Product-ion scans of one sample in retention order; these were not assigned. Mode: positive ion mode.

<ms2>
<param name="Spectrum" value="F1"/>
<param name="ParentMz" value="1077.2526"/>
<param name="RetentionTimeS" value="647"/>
<mz>1077.2516 1075.7300 1074.2653 1073.7515 1075.2689 1074.7705 87.0449 1073.2612 1075.6249 725.8298 725.4984 1053.7198 1054.2441 117.0957 795.5405 679.4563 1075.3777 622.4203 737.4929 529.3355 907.0361 75.0506</mz>
<abundance>100 44 12 10 9 9 6 5 4 3 3 3 2 2 2 2 2 2 2 2 2 2</abundance>
</ms2>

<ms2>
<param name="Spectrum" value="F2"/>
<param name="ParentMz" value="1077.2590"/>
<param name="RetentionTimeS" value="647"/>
<mz>1077.2523 1075.7313 1074.7732 1073.7471 1075.2778 1074.2839 737.5073 1075.6444 157.1027 1048.2163 1069.5873 1073.2574 912.6489 1052.7017 911.6111 99.0818 1053.2610 795.5501 952.5251 1017.8427 679.4620 1075.5559</mz>
<abundance>100 55 21 17 13 12 4 3 3 3 3 3 3 3 3 3 3 3 3 3 3 2</abundance>
</ms2>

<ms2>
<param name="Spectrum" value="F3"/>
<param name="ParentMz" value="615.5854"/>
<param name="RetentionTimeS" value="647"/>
<mz>615.5803 612.4017 613.4308 337.1050 573.3612 611.8739 611.9070 612.9110 365.1406 223.1618 612.5948 226.9491 445.1902 550.8010 276.9297 613.3548 186.9855 230.9837 312.3005 480.9390 546.9814 548.4764</mz>
<abundance>100 6 4 4 4 3 3 3 2 2 2 2 2 2 2 2 2 2 2 2 2 2</abundance>
</ms2>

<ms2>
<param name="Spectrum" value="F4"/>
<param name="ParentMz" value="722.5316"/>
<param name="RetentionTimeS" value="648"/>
<mz>467.3124 117.0916 685.4413 496.3334 679.4618 87.0446 409.2686 438.2820 99.0814 389.2525 563.3810 305.8711 215.1433 447.2908 496.8351 467.8127 505.3245 81.0305 115.0748 233.1743 383.2637 380.2519</mz>
<abundance>100 98 84 73 67 65 52 52 50 49 47 47 46 46 46 43 40 39 39 39 39 38</abundance>
</ms2>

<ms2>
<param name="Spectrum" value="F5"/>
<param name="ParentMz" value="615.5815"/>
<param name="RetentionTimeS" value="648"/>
<mz>615.5847 612.3902 611.9092 158.9563 365.1385 613.9265 481.2834 573.3636 408.9423 374.9125 319.2006 613.0497 263.8470 456.0107 130.0956 308.8588 540.2269 337.3575 613.6502 589.4069 200.9948 575.8749</mz>
<abundance>100 9 6 3 2 2 2 2 2 2 2 2 2 2 2 2 2 1 1 1 1 1</abundance>
</ms2>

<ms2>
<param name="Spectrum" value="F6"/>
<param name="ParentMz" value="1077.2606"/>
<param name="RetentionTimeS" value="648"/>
<mz>1077.2494 1075.7404 1074.7708 1074.2629 1075.2759 1073.2434 1073.7499 621.4129 795.5618 853.5822 1053.2142 81.0703 87.0428 1075.6302 563.3745 1074.6813 117.0857 823.5479 101.0979 1052.7094 1053.7135 200.1263</mz>
<abundance>100 21 16 10 10 5 4 4 3 3 3 3 3 3 3 2 2 2 2 2 2 2</abundance>
</ms2>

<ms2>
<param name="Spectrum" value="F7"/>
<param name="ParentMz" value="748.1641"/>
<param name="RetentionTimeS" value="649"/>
<mz>725.8339 725.5003 726.1721 726.5076 745.5089 744.4998 726.8245 745.1849 744.8717 365.1443 615.5701 725.3888 744.8261 701.4849 724.8058 739.3233 744.6185 725.5724 726.4269 745.6099 745.8196 725.1569</mz>
<abundance>100 75 68 32 28 23 22 20 15 14 11 10 10 9 9 8 8 8 8 8 8 7</abundance>
</ms2>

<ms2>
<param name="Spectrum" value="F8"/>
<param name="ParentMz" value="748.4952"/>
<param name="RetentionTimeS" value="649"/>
<mz>725.8357 726.1733 725.4932 726.5090 744.8345 744.4949 726.8697 745.8432 745.1500 748.5002 724.8284 726.1005 365.1399 226.9523 745.5110 725.1459 273.1940 366.1363 706.4943 746.4320 351.9084 345.2292</mz>
<abundance>100 92 76 38 21 15 14 10 10 10 10 8 8 8 8 7 7 7 7 7 7 7</abundance>
</ms2>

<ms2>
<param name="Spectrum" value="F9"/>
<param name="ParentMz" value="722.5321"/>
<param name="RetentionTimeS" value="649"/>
<mz>447.2935 117.0908 679.4628 496.3311 563.3842 496.8325 305.8733 247.8316 438.2920 505.3304 621.4227 389.2534 554.3693 175.1288 233.1782 525.3499 409.2692 99.0816 186.1241 331.2158 467.3092 545.3597</mz>
<abundance>100 90 83 81 76 65 63 63 61 58 54 54 53 52 51 51 51 49 49 49 47 44</abundance>
</ms2>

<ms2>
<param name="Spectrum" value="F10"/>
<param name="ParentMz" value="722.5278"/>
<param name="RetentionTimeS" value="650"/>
<mz>525.3527 117.0912 496.3313 621.4202 679.4632 438.2895 447.2946 505.3296 99.0804 409.2716 175.1328 305.8740 467.3146 389.2521 380.2449 467.8103 563.3737 325.2190 409.7720 87.0454 233.1716 438.7944</mz>
<abundance>100 98 93 86 85 82 78 78 74 74 73 68 68 63 63 53 52 47 44 44 39 39</abundance>
</ms2>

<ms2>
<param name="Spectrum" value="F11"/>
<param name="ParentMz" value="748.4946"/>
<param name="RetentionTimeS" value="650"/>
<mz>725.8374 725.4984 726.1646 726.5013 744.8423 748.5024 745.1670 744.4935 726.8408 725.4478 746.5056 745.4974 725.1490 746.6063 365.1334 615.5851 727.1630 744.1625 726.3008 525.3692 724.8232 706.8351</mz>
<abundance>100 93 75 43 27 24 23 21 15 11 11 11 11 10 9 9 8 8 7 6 6 6</abundance>
</ms2>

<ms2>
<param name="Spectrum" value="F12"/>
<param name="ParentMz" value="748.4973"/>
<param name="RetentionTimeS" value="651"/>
<mz>725.8353 725.4996 726.1685 744.5075 726.5065 744.8411 745.1710 748.5080 726.8333 727.1762 745.5193 745.8462 615.5792 430.9275 745.0504 725.9287 724.8074 337.1028 726.7784 226.9464 726.0192 365.1342</mz>
<abundance>100 85 59 32 31 26 14 13 11 9 9 8 7 6 6 5 5 5 5 5 5 4</abundance>
</ms2>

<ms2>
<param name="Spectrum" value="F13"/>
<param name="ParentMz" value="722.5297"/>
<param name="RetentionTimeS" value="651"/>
<mz>447.2954 467.3088 117.0915 525.3547 496.3354 389.2544 186.1245 621.4195 679.4644 467.8089 505.3377 99.0800 87.0438 175.1327 305.8731 438.2888 371.2405 273.1863 267.1811 233.1731 409.2646 563.3726</mz>
<abundance>100 83 82 76 70 67 66 62 62 60 58 53 53 52 52 50 46 46 41 41 41 39</abundance>
</ms2>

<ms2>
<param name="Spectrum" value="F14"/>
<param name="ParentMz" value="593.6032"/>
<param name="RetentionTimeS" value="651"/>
<mz>593.6006 310.3109 311.3144 327.3401 328.3421 590.3738 282.2740 309.3242 550.9811 337.1034 90.9776 338.3442 590.8792 179.0154 226.9535 590.6479 497.2848 252.8966 294.9415 222.1434 254.9890 310.2662</mz>
<abundance>100 86 41 36 11 9 9 9 8 8 7 7 6 6 5 5 5 5 5 4 4 4</abundance>
</ms2>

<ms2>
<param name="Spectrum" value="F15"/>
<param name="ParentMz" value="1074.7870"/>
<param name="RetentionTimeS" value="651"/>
<mz>1074.7739 796.5511 679.4597 853.5865 795.5508 893.6186 621.4225 969.6802 99.0826 1073.2345 505.3317 115.0754 1071.7844 797.5793 1072.3140 912.6326 101.0954 737.5151 911.6581 87.0430 564.3909 1069.4548</mz>
<abundance>100 23 21 20 18 17 17 17 16 15 15 15 14 13 13 12 12 11 11 11 10 10</abundance>
</ms2>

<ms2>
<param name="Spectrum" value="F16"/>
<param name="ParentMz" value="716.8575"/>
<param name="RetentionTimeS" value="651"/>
<mz>467.3066 438.2865 496.3313 117.0894 621.4172 563.3771 505.3364 305.8761 438.7949 679.4610 247.8273 409.2629 175.1309 467.8115 447.2961 87.0446 554.3680 228.8166 583.4036 244.1652 186.1244 524.3502</mz>
<abundance>100 74 62 59 56 56 52 51 48 48 46 46 45 43 37 37 36 35 35 34 31 28</abundance>
</ms2>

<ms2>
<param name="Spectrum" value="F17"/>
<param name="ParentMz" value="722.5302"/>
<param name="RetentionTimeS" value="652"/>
<mz>117.0913 467.3070 447.2947 438.2882 496.3358 505.3361 325.2181 679.4596 621.4190 563.3757 380.2458 685.4400 99.0802 389.2540 438.7921 305.8737 554.3735 680.4642 175.1334 306.2077 247.8305 583.3945</mz>
<abundance>100 77 73 73 72 71 70 66 62 60 58 57 55 55 50 49 48 48 45 42 42 41</abundance>
</ms2>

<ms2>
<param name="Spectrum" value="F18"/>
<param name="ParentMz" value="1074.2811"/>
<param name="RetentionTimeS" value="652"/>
<mz>1074.2830 737.4975 679.4680 621.4193 99.0810 738.5197 911.6127 563.3665 969.6586 854.5987 505.3338 307.7244 338.1077 853.5773 117.0851 1072.3339 912.6198 81.0315 1053.7250 573.3911 262.7088 855.5935</mz>
<abundance>100 39 38 31 27 20 20 19 19 17 16 15 15 14 14 13 13 12 12 12 11 11</abundance>
</ms2>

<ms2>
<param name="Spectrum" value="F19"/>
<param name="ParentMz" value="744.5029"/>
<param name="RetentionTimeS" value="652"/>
<mz>725.5001 725.8287 744.5046 726.1672 337.1007 742.8455 726.5105 741.4986 738.5007 229.1429 206.1385 446.2958 726.1072 742.5094 741.6065 437.7845 724.8207 226.9483 387.2340 739.5594 445.2789 726.8230</mz>
<abundance>100 94 72 45 15 14 13 10 9 8 8 8 8 8 7 6 6 6 5 5 5 5</abundance>
</ms2>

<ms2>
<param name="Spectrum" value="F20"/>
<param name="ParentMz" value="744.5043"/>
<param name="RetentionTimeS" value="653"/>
<mz>744.5041 725.8333 725.4944 726.1678 726.5000 726.8380 742.8382 725.1577 742.5164 365.1342 145.0927 741.9875 337.1039 392.9450 466.2834 455.2771 701.2773 329.1914 741.1753 742.9771 233.1742 366.1623</mz>
<abundance>100 99 82 56 31 25 23 18 16 16 13 11 10 10 10 9 8 8 8 7 7 7</abundance>
</ms2>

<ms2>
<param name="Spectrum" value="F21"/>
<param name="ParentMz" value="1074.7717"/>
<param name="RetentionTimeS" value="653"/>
<mz>1074.7794 737.5062 795.5444 796.5535 911.6208 969.6601 99.0790 563.3837 621.4166 853.5804 1073.2509 679.4559 389.2550 118.0971 680.4653 87.0463 81.0292 233.1703 431.1195 1027.7078 738.5121 505.3294</mz>
<abundance>100 29 29 27 24 24 22 19 19 19 18 17 16 15 15 15 14 12 11 11 11 11</abundance>
</ms2>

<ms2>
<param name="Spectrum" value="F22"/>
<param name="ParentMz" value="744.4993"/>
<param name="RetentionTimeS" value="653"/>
<mz>744.5002 725.4995 725.8356 726.1683 742.5065 726.5001 742.8481 726.8285 87.0440 741.5129 200.1195 99.0803 741.1770 101.0992 735.4803 741.8838 258.1652 338.0995 725.5799 429.2781 343.2490 371.2443</mz>
<abundance>100 91 81 60 33 14 14 12 9 8 7 6 6 6 5 4 4 4 4 4 4 4</abundance>
</ms2>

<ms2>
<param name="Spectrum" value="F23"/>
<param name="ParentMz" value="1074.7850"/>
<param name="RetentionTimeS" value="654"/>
<mz>1074.7755 87.0440 621.4065 737.5033 563.3698 911.6229 447.2967 505.3456 969.6712 795.5480 854.5908 337.1092 81.0699 971.6860 855.6365 117.0907 679.4796 157.1249 1010.7457 622.4205 970.6781 291.2203</mz>
<abundance>100 25 25 25 19 16 15 14 13 12 12 11 11 11 10 10 10 9 9 9 9 8</abundance>
</ms2>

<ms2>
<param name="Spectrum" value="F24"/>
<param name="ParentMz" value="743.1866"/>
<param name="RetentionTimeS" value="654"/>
<mz>725.5020 725.8342 726.1689 743.1819 87.0458 316.2154 117.0893 726.5036 740.8698 740.1707 229.1439 741.4949 226.9509 422.6895 725.9658 337.1038 175.1286 255.0341 295.8605 739.3859 715.2690 701.3144</mz>
<abundance>100 88 37 19 17 14 14 14 13 13 11 11 10 10 9 9 8 8 8 8 8 7</abundance>
</ms2>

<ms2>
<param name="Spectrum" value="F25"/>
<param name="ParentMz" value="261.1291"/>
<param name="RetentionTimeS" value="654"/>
<mz>261.1289 90.9764 123.9442 249.0924 220.1701 258.2800 210.8793</mz>
<abundance>100 14 4 4 4 4 3</abundance>
</ms2>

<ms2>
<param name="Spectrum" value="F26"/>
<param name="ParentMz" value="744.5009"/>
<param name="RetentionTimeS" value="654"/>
<mz>744.5007 725.4996 725.8319 726.1714 742.8611 742.5148 726.5054 87.0445 229.1472 741.1922 337.0999 200.1233 365.1364 740.8256 727.1941 726.8372 387.2323 371.2507 741.5024 725.4158 667.6027 203.1274</mz>
<abundance>100 73 59 40 24 22 21 12 10 8 8 7 6 6 6 5 5 5 5 5 4 4</abundance>
</ms2>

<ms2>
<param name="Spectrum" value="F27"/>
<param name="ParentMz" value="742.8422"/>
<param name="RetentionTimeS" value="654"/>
<mz>725.4991 725.8365 87.0443 742.8477 226.9474 117.0927 740.1664 741.1877 337.1027 739.5214 145.0840 725.1461 200.1155 517.3815 115.0765 726.1630 674.9971 429.2837 727.5826 316.2140 365.1328 203.1268</mz>
<abundance>100 70 60 57 35 25 24 23 23 21 19 18 17 17 17 17 15 14 14 14 14 14</abundance>
</ms2>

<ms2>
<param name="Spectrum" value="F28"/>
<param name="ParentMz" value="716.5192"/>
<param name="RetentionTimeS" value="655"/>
<mz>409.2661 117.0905 496.3327 438.2885 99.0792 467.3040 447.2954 583.3980 247.8295 563.3772 380.2447 267.1798 621.4164 525.3517 337.1024 175.1323 244.1657 286.8601 505.3358 554.3801 186.1233 438.7901</mz>
<abundance>100 72 71 68 67 64 58 56 52 49 48 48 47 46 42 42 42 38 38 37 33 33</abundance>
</ms2>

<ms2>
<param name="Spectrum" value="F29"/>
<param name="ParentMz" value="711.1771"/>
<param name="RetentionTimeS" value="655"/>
<mz>365.1333 366.1369 117.0916 337.0989 563.3803 447.2964 389.2586 622.4230 175.1344 166.1271 494.0058 367.1537 708.4313 708.5056 99.0793 291.2185 195.1503 707.4752 621.4147 679.4525 272.1956 699.6038</mz>
<abundance>100 51 18 18 18 14 12 12 10 10 10 9 9 8 8 8 8 8 7 7 7 7</abundance>
</ms2>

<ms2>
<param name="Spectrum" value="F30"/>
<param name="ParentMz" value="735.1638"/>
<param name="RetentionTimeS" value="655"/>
<mz>735.1625 731.1562 731.4899 733.5137 226.9524 337.0990 362.9213 320.1862 467.3175 496.8606 186.1111 731.8502 81.0305 158.9650 380.6931 524.3397 731.7759 315.1994 101.0952 733.1823 437.2864 408.2648</mz>
<abundance>100 39 39 28 27 20 19 16 16 15 15 15 14 14 14 14 14 13 13 13 12 12</abundance>
</ms2>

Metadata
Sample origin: Homo sapiens
Acquired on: maXis
Run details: material: feces
Data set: Danone fermentation study
Keywords: fecal, fermentation, fermented foods
MassIVE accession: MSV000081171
